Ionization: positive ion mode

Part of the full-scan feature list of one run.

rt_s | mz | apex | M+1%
619 | 261.223 | 1.5e2 | 24
619 | 367.144 | 1.4e2 | 35
620 | 497.311 | 2.9e2 | 31
620 | 498.312 | 1.0e2 | -
620 | 730.287 | 2.1e2 | -
620 | 705.333 | 1.0e2 | 65
622 | 390.322 | 1.0e2 | -
622 | 701.359 | 1.0e2 | -
623 | 404.339 | 1.4e2 | -
624 | 381.262 | 1.5e2 | -
626 | 476.277 | 3.6e2 | 28
629 | 518.321 | 1.3e3 | 32
629 | 519.326 | 3.9e2 | -
631 | 520.281 | 2.2e2 | -
635 | 694.401 | 4.2e2 | 38
635 | 730.289 | 2.8e2 | 53
635 | 261.222 | 1.9e2 | 21
636 | 699.356 | 1.2e3 | 39
636 | 353.266 | 8.0e2 | 29
636 | 705.332 | 1.5e2 | 55
637 | 497.313 | 1.1e2 | -
638 | 335.257 | 2.0e2 | 24
640 | 476.276 | 5.6e2 | 30
643 | 518.321 | 1.2e3 | 32
649 | 520.269 | 1.1e2 | -
658 | 277.214 | 5.2e2 | -
660 | 278.221 | 1.3e2 | -
668 | 527.239 | 2.0e2 | 29
669 | 333.241 | 6.9e2 | 27
669 | 487.246 | 1.5e2 | 28
670 | 505.256 | 1.7e2 | 37
674 | 337.273 | 1.4e2 | -
675 | 478.289 | 1.2e3 | 29
676 | 542.322 | 1.8e2 | 38
676 | 452.241 | 9.3e1 | -
677 | 520.332 | 3.3e3 | -
678 | 521.338 | 1.3e3 | -
680 | 579.283 | 4.0e2 | 33
680 | 635.202 | 1.1e2 | -
680 | 561.274 | 9.2e1 | -
680 | 601.261 | 9.1e1 | 48
681 | 497.310 | 1.9e2 | -
682 | 353.267 | 4.8e2 | 25
683 | 261.223 | 1.2e2 | -
683 | 560.378 | 9.5e1 | 37
684 | 522.282 | 5.0e2 | 29
684 | 537.303 | 4.7e2 | 33
690 | 478.286 | 2.0e3 | 31
690 | 527.241 | 1.6e2 | -
690 | 487.244 | 4.0e2 | 27
690 | 333.242 | 2.5e2 | 27
690 | 542.320 | 2.5e2 | 37
690 | 984.555 | 1.3e2 | -
691 | 469.235 | 2.3e2 | 27
691 | 982.543 | 1.3e2 | 54
691 | 507.270 | 1.3e2 | -
692 | 520.331 | 3.8e3 | 39
692 | 452.243 | 9.3e1 | -
693 | 335.257 | 4.8e2 | 27
694 | 1056.629 | 2.1e2 | 59
696 | 1051.617 | 4.0e2 | 62
696 | 538.305 | 3.3e2 | -
696 | 560.379 | 1.8e2 | -
696 | 546.364 | 1.5e2 | -
696 | 497.309 | 1.3e2 | 36
697 | 532.348 | 2.0e2 | 42
697 | 539.300 | 9.5e1 | -
698 | 353.265 | 8.9e2 | 31
698 | 261.221 | 2.4e2 | -
698 | 537.301 | 1.0e3 | -
698 | 543.276 | 1.3e2 | 53
699 | 579.284 | 2.1e2 | -
701 | 597.311 | 9.5e1 | -
702 | 337.275 | 2.0e2 | 23
703 | 597.303 | 1.0e2 | 35
706 | 279.232 | 1.4e2 | 21
708 | 522.283 | 2.7e2 | 31
712 | 496.340 | 2.2e2 | 24
717 | 335.259 | 2.9e2 | 25
717 | 489.261 | 1.3e2 | 32
717 | 433.236 | 1.1e2 | 26
723 | 335.266 | 1.0e2 | -
728 | 454.291 | 6.0e2 | 30
732 | 496.335 | 2.1e3 | 32
732 | 579.293 | 1.2e2 | 38
732 | 518.319 | 9.9e1 | -
736 | 522.353 | 7.1e2 | 31
750 | 480.309 | 1.2e2 | 26
753 | 522.355 | 7.6e2 | 32
775 | 531.271 | 9.9e1 | -
778 | 337.273 | 3.5e2 | 30
778 | 509.285 | 1.0e2 | -
779 | 546.355 | 1.4e2 | -
780 | 531.270 | 1.0e2 | -
780 | 509.292 | 9.1e1 | -
781 | 747.428 | 2.0e2 | -
781 | 895.504 | 4.0e2 | 49
782 | 549.416 | 1.9e2 | 37
782 | 465.217 | 1.4e2 | -
782 | 890.547 | 1.3e2 | -
782 | 659.367 | 1.2e2 | 38
782 | 531.404 | 3.1e2 | 42
782 | 711.469 | 2.4e2 | 52
782 | 873.520 | 2.3e2 | 48
787 | 545.384 | 1.8e2 | 43
788 | 532.404 | 1.1e2 | -
790 | 353.266 | 9.5e1 | -
796 | 337.273 | 4.2e2 | 28
796 | 417.240 | 1.7e2 | 32
796 | 457.232 | 1.4e2 | 22
796 | 435.250 | 9.7e1 | 28
802 | 353.270 | 9.7e1 | 26
812 | 893.488 | 1.8e2 | -
814 | 539.190 | 2.5e2 | -
814 | 466.262 | 1.6e2 | -
814 | 894.496 | 9.1e1 | -
815 | 987.520 | 1.3e2 | 54
815 | 965.536 | 3.7e2 | 49
816 | 311.253 | 1.2e3 | -
816 | 465.259 | 5.2e2 | -
816 | 505.252 | 5.0e2 | 27
816 | 483.272 | 2.1e2 | 25
816 | 447.250 | 4.1e2 | 28
816 | 511.226 | 9.1e1 | 48
817 | 312.261 | 3.6e2 | 17
817 | 270.096 | 1.1e2 | -
817 | 302.977 | 1.4e2 | 10
819 | 541.187 | 1.0e2 | -
823 | 417.240 | 9.5e1 | -
824 | 336.325 | 9.9e1 | -
826 | 417.240 | 9.5e1 | -
828 | 524.371 | 2.2e2 | 31
844 | 263.238 | 1.2e2 | 24
845 | 337.274 | 1.1e2 | -
847 | 352.323 | 1.5e2 | -
848 | 374.303 | 1.1e2 | 26
849 | 279.226 | 9.6e2 | -
849 | 335.151 | 4.2e2 | 21
849 | 261.221 | 9.6e1 | -
849 | 280.235 | 2.8e2 | 15
853 | 733.450 | 3.3e3 | 40
853 | 531.401 | 1.9e3 | 40
853 | 711.467 | 1.1e3 | 42
853 | 549.414 | 9.4e2 | 34
853 | 756.527 | 4.8e2 | 45
853 | 497.311 | 3.9e2 | 35
853 | 739.424 | 3.9e2 | 91
853 | 728.495 | 3.5e2 | 46
853 | 335.259 | 3.0e2 | 28
853 | 384.191 | 2.8e2 | 46
853 | 742.506 | 2.1e2 | 51
853 | 271.086 | 1.6e2 | -
853 | 707.398 | 1.3e2 | 35
853 | 1094.656 | 1.2e2 | 107
853 | 667.377 | 1.1e2 | -
854 | 693.456 | 2.0e2 | 40
854 | 813.396 | 1.5e2 | 49
854 | 271.191 | 1.5e2 | -
854 | 1443.917 | 1.1e2 | 95
855 | 385.191 | 1.5e2 | 40
857 | 767.387 | 1.5e2 | 53
857 | 433.244 | 1.1e2 | -
857 | 616.410 | 1.9e2 | -
857 | 263.236 | 1.1e2 | -
858 | 615.404 | 1.7e2 | -
858 | 337.272 | 1.1e2 | -
858 | 600.414 | 2.1e3 | 56
858 | 599.409 | 4.5e2 | -
858 | 617.418 | 3.8e2 | 41
858 | 633.415 | 3.6e2 | 43
858 | 583.413 | 2.5e2 | 42
858 | 581.398 | 1.2e2 | 57
858 | 672.426 | 1.2e2 | -
873 | 763.462 | 1.1e2 | -
875 | 506.257 | 1.6e2 | -
875 | 448.252 | 2.8e2 | -
875 | 539.191 | 2.7e2 | 35
876 | 270.096 | 1.9e2 | -
876 | 1021.454 | 1.0e2 | 50
876 | 483.271 | 1.0e2 | -
877 | 311.258 | 3.3e2 | -
877 | 965.536 | 1.8e2 | -
877 | 505.252 | 5.8e2 | -
877 | 256.262 | 3.9e2 | 16
877 | 987.520 | 1.4e2 | -
878 | 447.247 | 1.0e3 | -
878 | 465.258 | 9.4e2 | 27
878 | 271.095 | 9.8e1 | -
880 | 637.305 | 6.4e2 | 33
880 | 682.363 | 1.8e2 | 39
880 | 659.291 | 1.7e2 | 42
880 | 654.334 | 1.1e2 | -
880 | 529.387 | 3.9e2 | 37
881 | 731.432 | 1.2e3 | 43
881 | 726.477 | 2.2e2 | 42
889 | 873.512 | 1.4e2 | 52
891 | 467.275 | 1.0e2 | -
892 | 282.278 | 4.5e2 | 22
894 | 313.272 | 4.3e2 | -
898 | 314.278 | 1.1e2 | -
899 | 376.320 | 1.0e2 | -
900 | 337.167 | 3.2e2 | 23
900 | 829.508 | 1.7e2 | 57
901 | 735.465 | 4.2e2 | 46
904 | 141.982 | 1.1e2 | -
905 | 541.201 | 1.9e2 | -
906 | 308.295 | 1.4e2 | 20
908 | 507.268 | 5.4e2 | 27
909 | 143.961 | 1.2e2 | -
909 | 140.995 | 9.7e1 | -
910 | 139.989 | 2.1e2 | -
911 | 111.015 | 8.0e2 | -
911 | 111.520 | 1.5e2 | -
911 | 100.508 | 2.4e2 | -
913 | 112.014 | 4.5e2 | -
913 | 591.258 | 2.4e2 | 43
914 | 112.516 | 9.1e1 | -
914 | 829.507 | 2.2e2 | 44
915 | 184.986 | 1.3e2 | -
915 | 589.244 | 2.1e2 | 38
915 | 141.985 | 1.1e2 | -
917 | 113.015 | 9.9e1 | -
918 | 593.271 | 2.6e3 | 42
918 | 615.255 | 1.1e2 | 53
919 | 441.318 | 9.2e1 | -
919 | 423.312 | 1.1e2 | -
924 | 334.311 | 1.2e2 | -
926 | 733.449 | 1.0e2 | 40
929 | 729.418 | 9.9e1 | -
930 | 334.309 | 9.2e1 | -
931 | 441.319 | 1.4e2 | -
934 | 593.276 | 1.2e2 | 54
936 | 599.407 | 1.5e2 | -
936 | 600.416 | 1.8e2 | 49
936 | 617.420 | 1.6e2 | 48
940 | 937.586 | 2.9e2 | 54
941 | 571.398 | 3.5e2 | 36
947 | 813.511 | 1.0e2 | 38
947 | 395.221 | 2.5e2 | 26
951 | 711.465 | 2.0e2 | 38
952 | 712.464 | 9.3e1 | -
954 | 566.564 | 9.2e1 | -
956 | 813.513 | 2.6e2 | 54
957 | 284.290 | 1.0e3 | -
957 | 285.297 | 2.5e2 | -
959 | 617.422 | 1.7e2 | 41
959 | 600.413 | 2.7e2 | 49
959 | 599.409 | 2.5e2 | -
959 | 617.413 | 1.6e2 | -
960 | 250.178 | 1.1e2 | -
961 | 310.287 | 2.1e3 | -
961 | 311.307 | 1.3e3 | 19
961 | 367.281 | 9.3e2 | 28
961 | 293.283 | 2.9e2 | 27
961 | 349.272 | 2.3e2 | 30
961 | 389.268 | 1.7e2 | 24
961 | 619.603 | 1.3e2 | -
961 | 620.613 | 1.1e2 | 46
961 | 332.293 | 9.6e1 | -
962 | 222.147 | 1.1e2 | -
964 | 811.494 | 9.8e1 | 62
966 | 580.580 | 9.5e1 | -
966 | 606.593 | 9.0e1 | -
968 | 580.574 | 9.0e1 | -
968 | 608.610 | 9.6e1 | -
970 | 338.339 | 9.6e1 | -
971 | 336.317 | 1.5e3 | -
971 | 337.328 | 5.3e2 | -
971 | 290.208 | 1.4e2 | -
971 | 319.299 | 4.7e2 | 27
975 | 633.152 | 1.4e2 | 45
978 | 336.326 | 1.8e2 | 21
979 | 607.289 | 1.6e2 | -
984 | 101.070 | 1.3e2 | -
988 | 813.516 | 1.3e2 | -
991 | 324.327 | 2.3e2 | 31
993 | 594.592 | 9.1e1 | -
999 | 413.261 | 1.5e3 | -
999 | 391.281 | 6.0e2 | -
999 | 414.270 | 4.8e2 | -
999 | 803.544 | 3.7e2 | -
999 | 392.290 | 1.5e2 | -
1000 | 149.023 | 2.0e2 | -
1001 | 393.297 | 3.5e2 | 27
1008 | 536.168 | 9.4e1 | -
1018 | 957.553 | 2.6e2 | 56
1019 | 675.668 | 6.6e3 | 50
1019 | 338.300 | 2.7e3 | -
1019 | 338.772 | 1.4e3 | -
1019 | 339.006 | 6.2e2 | -
1019 | 341.158 | 5.3e2 | -
1019 | 340.531 | 3.2e2 | -
1019 | 340.661 | 1.4e2 | -
1019 | 374.306 | 1.4e2 | -
1019 | 613.485 | 1.1e2 | 40
1020 | 338.876 | 2.2e3 | -
1020 | 339.273 | 1.8e3 | -
1020 | 340.378 | 1.5e3 | 8
1020 | 339.126 | 1.5e3 | -
1020 | 340.024 | 1.4e3 | -
1020 | 321.310 | 1.1e3 | -
1020 | 340.778 | 1.0e3 | -
1020 | 339.650 | 9.7e2 | -
1020 | 406.324 | 7.7e2 | 26
1020 | 340.167 | 7.0e2 | -
1020 | 341.297 | 6.6e2 | -
1020 | 340.272 | 6.0e2 | -
1020 | 340.924 | 5.5e2 | -
1020 | 339.796 | 3.7e2 | -
1020 | 322.318 | 3.5e2 | 19
1020 | 697.656 | 2.9e2 | 57
1020 | 360.325 | 2.3e2 | -
1020 | 303.304 | 1.6e2 | 34
1020 | 341.902 | 1.0e2 | -
1020 | 392.313 | 9.0e1 | -
1020 | 959.568 | 1.7e3 | 55
1020 | 954.610 | 2.7e2 | 53
1020 | 266.173 | 2.4e2 | -
1020 | 228.195 | 2.2e2 | 23
1020 | 649.653 | 1.1e2 | -
1021 | 312.324 | 5.3e2 | 26
1021 | 250.177 | 4.5e2 | 23
1022 | 1027.556 | 1.1e2 | 68
1023 | 893.485 | 1.2e2 | 64
1023 | 853.451 | 9.7e1 | -
1023 | 933.515 | 1.7e2 | 59
1025 | 853.459 | 1.0e2 | -
1025 | 419.315 | 1.8e2 | 43
1026 | 441.297 | 3.1e2 | -
1026 | 685.435 | 2.6e2 | 46
1026 | 764.537 | 2.4e2 | 53
1026 | 708.511 | 1.7e2 | 52
1026 | 592.578 | 1.1e2 | -
1027 | 750.521 | 4.5e2 | 53
1027 | 763.517 | 1.1e2 | -
1027 | 663.456 | 9.5e1 | 54
1027 | 632.609 | 9.5e1 | -
1028 | 618.596 | 9.4e1 | -
1028 | 620.605 | 1.2e2 | 54
1028 | 606.591 | 1.1e2 | -
1029 | 604.578 | 1.0e2 | -
1029 | 650.647 | 9.6e1 | -
1029 | 646.626 | 9.4e1 | -
1030 | 618.587 | 1.1e2 | -
1030 | 620.611 | 1.1e2 | -
1031 | 578.561 | 9.9e1 | -
1031 | 442.300 | 9.6e1 | -
1031 | 634.621 | 1.2e2 | -
1031 | 636.637 | 1.1e2 | -
1033 | 564.545 | 9.9e1 | -
1033 | 582.591 | 9.8e1 | -
1033 | 622.620 | 1.3e2 | -
1033 | 610.625 | 9.9e1 | -
1033 | 421.328 | 9.6e1 | -
1034 | 580.576 | 1.0e2 | -
1036 | 608.607 | 1.2e2 | -
1037 | 632.603 | 9.9e1 | -
1037 | 660.643 | 9.2e1 | -
1038 | 650.650 | 9.8e1 | -
1038 | 610.615 | 9.8e1 | -
1038 | 660.632 | 9.5e1 | -
1039 | 621.434 | 4.8e2 | 37
1039 | 592.577 | 1.0e2 | -
1039 | 578.556 | 9.6e1 | -
1041 | 606.595 | 1.2e2 | -
1041 | 622.624 | 1.1e2 | 63
1041 | 636.630 | 9.5e1 | -
1041 | 594.592 | 1.1e2 | -
1041 | 648.636 | 1.1e2 | -
1043 | 660.638 | 9.7e1 | -
1043 | 604.573 | 9.7e1 | -
1044 | 662.650 | 1.0e2 | -
1044 | 590.561 | 9.0e1 | -
1046 | 797.514 | 7.1e3 | 44
1046 | 771.464 | 8.3e2 | 46
1046 | 792.562 | 6.3e2 | -
1046 | 731.433 | 5.2e2 | 48
1046 | 865.504 | 4.4e2 | 48
1046 | 691.403 | 4.2e2 | 48
1046 | 793.428 | 1.6e2 | -
1046 | 1572.048 | 1.5e2 | -
1046 | 813.490 | 1.3e2 | 43
1046 | 833.466 | 1.2e2 | 60
1046 | 794.564 | 1.1e2 | -
1046 | 1574.055 | 1.0e2 | -
1046 | 766.495 | 9.4e1 | -
1047 | 821.541 | 4.2e2 | 47
1047 | 753.405 | 2.3e2 | -
1047 | 1021.646 | 1.6e2 | 74
1047 | 592.578 | 1.0e2 | -
1048 | 636.638 | 1.0e2 | -
1048 | 566.562 | 9.1e1 | -
1049 | 634.628 | 1.0e2 | -
1049 | 594.588 | 1.1e2 | -
1050 | 622.616 | 1.0e2 | -
1051 | 660.632 | 9.5e1 | -
1052 | 618.593 | 1.0e2 | -
1052 | 610.625 | 9.8e1 | -
1053 | 622.622 | 1.1e2 | -
1053 | 620.609 | 1.0e2 | -
